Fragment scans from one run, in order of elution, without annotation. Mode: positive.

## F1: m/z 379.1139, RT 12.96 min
LARGE (20-100%): 311.1266,142.9386
SMALL (0-20%): 306.0848,303.3452,303.3078,106.9508

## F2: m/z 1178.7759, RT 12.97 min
LARGE (20-100%): 430.9135,362.9261,226.9515,158.9641,90.9771
SMALL (0-20%): 566.8853,498.8992,294.9385

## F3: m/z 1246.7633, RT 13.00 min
LARGE (20-100%): 430.9133,362.9261,226.9515,158.9642
SMALL (0-20%): 566.8865,498.8987,294.9381,90.9771

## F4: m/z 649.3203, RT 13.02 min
LARGE (20-100%): 649.3174
SMALL (0-20%): 562.1647,529.3690,470.2752,224.9701,224.9444,190.1971,162.9016,161.1749,158.9635,142.9389,90.9773

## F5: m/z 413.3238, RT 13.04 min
LARGE (20-100%): 413.3283
SMALL (0-20%): 361.2514,333.7766,74.0967

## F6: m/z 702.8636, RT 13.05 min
LARGE (20-100%): 226.9515,158.9641,90.9771
SMALL (0-20%): 362.9265

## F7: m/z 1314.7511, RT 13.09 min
LARGE (20-100%): 430.9139,362.9261,226.9516,158.9643
SMALL (0-20%): 566.8881,498.9009,294.9387,90.9772

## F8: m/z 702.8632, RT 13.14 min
LARGE (20-100%): 226.9515,158.9641,90.9771
SMALL (0-20%): 362.9265

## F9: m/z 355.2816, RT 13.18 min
LARGE (20-100%): 355.2825,142.9388
SMALL (0-20%): 303.3458,303.3071,285.0126,100.0444,90.9770,82.9455,64.9778,63.0810

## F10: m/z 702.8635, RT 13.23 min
LARGE (20-100%): 226.9515,158.9642,90.9771
SMALL (0-20%): 362.9262

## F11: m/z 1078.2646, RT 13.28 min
LARGE (20-100%): 1078.2629,226.9508
SMALL (0-20%): 863.4266,573.9368,456.2784,435.4754,402.4268,378.0344,303.3368,166.8368,158.9642,145.1315,90.9771,78.0512

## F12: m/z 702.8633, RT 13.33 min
LARGE (20-100%): 226.9514,158.9641,90.9771
SMALL (0-20%): 362.9262

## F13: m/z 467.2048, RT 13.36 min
LARGE (20-100%): 467.2047,355.0795,311.0897,242.9545,198.9647,62.9824
SMALL (0-20%): 51.9103

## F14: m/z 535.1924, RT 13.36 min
LARGE (20-100%): 467.2047,355.0795,311.0895,198.9647
SMALL (0-20%): 399.1790,242.9545,62.9824

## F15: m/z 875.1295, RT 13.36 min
LARGE (20-100%): 467.2047
SMALL (0-20%): 355.0792,311.0899,242.9546,198.9648

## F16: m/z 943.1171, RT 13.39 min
LARGE (20-100%): 467.2051
SMALL (0-20%): 355.0793,311.0898,242.9551,198.9648

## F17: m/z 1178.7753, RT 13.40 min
LARGE (20-100%): 430.9132,362.9264,226.9515,158.9642,90.9771
SMALL (0-20%): 498.9000,467.2034,303.3350,294.9385

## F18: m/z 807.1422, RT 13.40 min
LARGE (20-100%): 467.2051
SMALL (0-20%): 355.0797,311.0903,242.9544,198.9649

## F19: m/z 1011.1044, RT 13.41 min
LARGE (20-100%): 467.2052
SMALL (0-20%): 603.1795,355.0800,311.0900,242.9549,198.9649

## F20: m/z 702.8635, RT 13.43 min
LARGE (20-100%): 226.9515,158.9641,90.9771
SMALL (0-20%): 362.9254

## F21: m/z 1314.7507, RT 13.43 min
LARGE (20-100%): 430.9139,362.9260,226.9515,158.9641,90.9771
SMALL (0-20%): 566.8889,498.9019,294.9388,217.1023

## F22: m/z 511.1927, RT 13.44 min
LARGE (20-100%): 443.2057,142.9387
SMALL (0-20%): 443.1367,414.1226,284.0495,238.9517,218.7932,218.7674,84.0421

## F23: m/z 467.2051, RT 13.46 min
LARGE (20-100%): 467.2051,355.0795,311.0899,242.9547,198.9647,62.9824
SMALL (0-20%): 217.1766,217.1516,51.9107

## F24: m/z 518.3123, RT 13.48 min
LARGE (20-100%): 303.3416,220.9732,202.9620,74.0969
SMALL (0-20%): 499.3330,389.1004,387.8273,238.1519,165.0458,55.0611

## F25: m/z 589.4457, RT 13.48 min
LARGE (20-100%): 74.0970
SMALL (0-20%): 385.1765,303.3425,291.1342

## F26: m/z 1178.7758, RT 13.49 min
LARGE (20-100%): 430.9135,362.9264,226.9516,158.9642,90.9771
SMALL (0-20%): 498.9012,294.9383

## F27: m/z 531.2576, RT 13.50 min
LARGE (20-100%): 531.2576
SMALL (0-20%): 451.3003,427.3030,411.3079,363.2486,303.3468,303.3132,226.9523,190.9700,158.9645,151.0343,142.9386,90.9771,59.0271

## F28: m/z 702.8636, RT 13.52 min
LARGE (20-100%): 226.9515,158.9641,90.9771
SMALL (0-20%): 362.9262

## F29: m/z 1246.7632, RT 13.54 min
LARGE (20-100%): 430.9143,362.9266,226.9516,158.9641,90.9771
SMALL (0-20%): 566.8834,498.9033,294.9392

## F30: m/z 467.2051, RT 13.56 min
LARGE (20-100%): 467.2048,355.0794,311.0893,242.9542,198.9649,62.9825
SMALL (0-20%): 379.9775,303.3412,303.3091

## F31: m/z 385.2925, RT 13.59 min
LARGE (20-100%): 385.2920
SMALL (0-20%): 303.3347,78.9561,67.9725

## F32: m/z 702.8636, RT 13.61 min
LARGE (20-100%): 226.9515,158.9642,90.9771
SMALL (0-20%): 362.9262

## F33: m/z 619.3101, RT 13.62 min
LARGE (20-100%): 619.3080
SMALL (0-20%): 499.3618,368.8440,160.1826

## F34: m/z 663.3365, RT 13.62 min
LARGE (20-100%): 663.3333,218.2087
SMALL (0-20%): 543.3876,303.3393,108.1412,101.9516,90.9771

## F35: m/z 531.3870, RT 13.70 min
LARGE (20-100%): 531.3873,90.9773
SMALL (0-20%): 303.3555,303.3156,158.9640,62.9550

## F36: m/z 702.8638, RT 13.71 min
LARGE (20-100%): 226.9516,158.9642,90.9771
SMALL (0-20%): 362.9268

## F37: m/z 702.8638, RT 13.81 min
LARGE (20-100%): 226.9516,158.9642,90.9771
SMALL (0-20%): 362.9258

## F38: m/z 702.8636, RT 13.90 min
LARGE (20-100%): 226.9515,158.9641,90.9771
SMALL (0-20%): 362.9258

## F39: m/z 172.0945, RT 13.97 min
LARGE (20-100%): 149.9404,148.9774,146.9613,131.9299,130.9667,128.9509,107.9507,105.9350,90.9037,89.9403,55.9351
SMALL (0-20%): 148.9438,123.9455,89.9068

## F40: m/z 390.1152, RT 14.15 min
LARGE (20-100%): 285.0457,283.0301
SMALL (0-20%): 303.3276,301.0397,266.9997,180.2321,138.0388,136.0175,124.9224,119.0436,118.1172

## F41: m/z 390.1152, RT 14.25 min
LARGE (20-100%): 285.0457,283.0307
SMALL (0-20%): 373.2062,301.0401,266.9985,174.0413,105.0099,50.0014

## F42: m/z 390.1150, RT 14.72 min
LARGE (20-100%): 285.0462,283.0301
SMALL (0-20%): 301.0405,285.0136,269.0168,267.0002,265.0154,233.8133,186.7991

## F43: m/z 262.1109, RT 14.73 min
LARGE (20-100%): 239.0950,91.0579,73.0474
SMALL (0-20%): 239.0668,221.0853,219.7562

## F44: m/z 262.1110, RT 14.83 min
LARGE (20-100%): 239.0950,91.0578,73.0475
SMALL (0-20%): 239.0672,221.0852

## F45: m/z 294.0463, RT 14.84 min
LARGE (20-100%): 285.0088,271.0299,269.0143
SMALL (0-20%): 294.0498,287.0247,271.0009,221.1406,116.0074

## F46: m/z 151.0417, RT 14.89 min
LARGE (20-100%): 151.0415,123.0799,110.0797,109.1014,109.0651,100.9358,95.0860,95.0498,91.0575,81.0704,69.0577,68.0331,67.0547,67.0297

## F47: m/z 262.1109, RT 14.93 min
LARGE (20-100%): 239.0948,91.0579,73.0475
SMALL (0-20%): 221.0843

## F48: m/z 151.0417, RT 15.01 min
LARGE (20-100%): 151.0415,136.8485,125.0428,123.0801,110.0796,109.1013,109.0649,105.0697,100.9358,95.0858,93.0547,81.0702,68.0329,67.0296

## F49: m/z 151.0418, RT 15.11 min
LARGE (20-100%): 151.0415,123.0803,110.0798,109.1016,109.0649,100.9358,95.0857,93.0546,91.0576,81.0703,75.0441,68.0330,67.0547,67.0297

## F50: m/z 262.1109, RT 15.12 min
LARGE (20-100%): 239.0950,91.0579,73.0475
SMALL (0-20%): 221.0853

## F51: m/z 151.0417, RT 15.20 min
LARGE (20-100%): 151.0408,123.0804,109.1014,109.0654,105.0707,100.9360,95.0856,93.0548,81.0704,73.0475,69.0452,68.0331,67.0548,67.0296

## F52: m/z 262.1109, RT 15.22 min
LARGE (20-100%): 239.0949,91.0578,73.0474
SMALL (0-20%): 221.0846,116.0523

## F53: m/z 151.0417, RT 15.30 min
LARGE (20-100%): 151.0414,123.0801,110.0794,109.1017,109.0646,105.0702,100.9360,95.0860,95.0337,91.0577,82.0527,81.0703,69.0579,68.0329

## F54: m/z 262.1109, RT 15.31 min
LARGE (20-100%): 239.0949,91.0578,73.0475
SMALL (0-20%): 221.0844

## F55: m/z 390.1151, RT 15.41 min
LARGE (20-100%): 285.0461,283.0302
SMALL (0-20%): 301.0419,284.8379,269.0168,267.0003,69.9017,55.9251

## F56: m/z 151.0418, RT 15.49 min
LARGE (20-100%): 151.0416,123.0808,109.1016,109.0655,100.9359,95.0860,93.0548,82.0533,81.0703,75.0444,69.0453,68.0331,67.0550,67.0298

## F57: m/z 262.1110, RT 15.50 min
LARGE (20-100%): 239.0952,91.0578,73.0474
SMALL (0-20%): 239.1234,223.0629,221.0849

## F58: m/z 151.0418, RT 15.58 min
LARGE (20-100%): 151.0417,123.0803,110.0796,109.1013,109.0768,105.0700,100.9361,95.0859,93.0546,81.0705,69.0580,68.0331,67.0548,67.0296

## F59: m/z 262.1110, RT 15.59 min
LARGE (20-100%): 239.0951,91.0578,73.0474
SMALL (0-20%): 221.0841

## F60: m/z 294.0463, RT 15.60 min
LARGE (20-100%): 285.0107,271.0292,269.0146
SMALL (0-20%): 294.0457,284.0249,276.3229,266.0154,220.1895

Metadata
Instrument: Q Exactive HF
Preparation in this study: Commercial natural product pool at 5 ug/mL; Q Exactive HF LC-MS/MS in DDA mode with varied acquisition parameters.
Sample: method: DDA, Top 7; material: commercial natural products pool; dose: 5 ug/mL
Project: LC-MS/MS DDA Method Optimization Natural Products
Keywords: Natural compounds, Parameters, DDA
MassIVE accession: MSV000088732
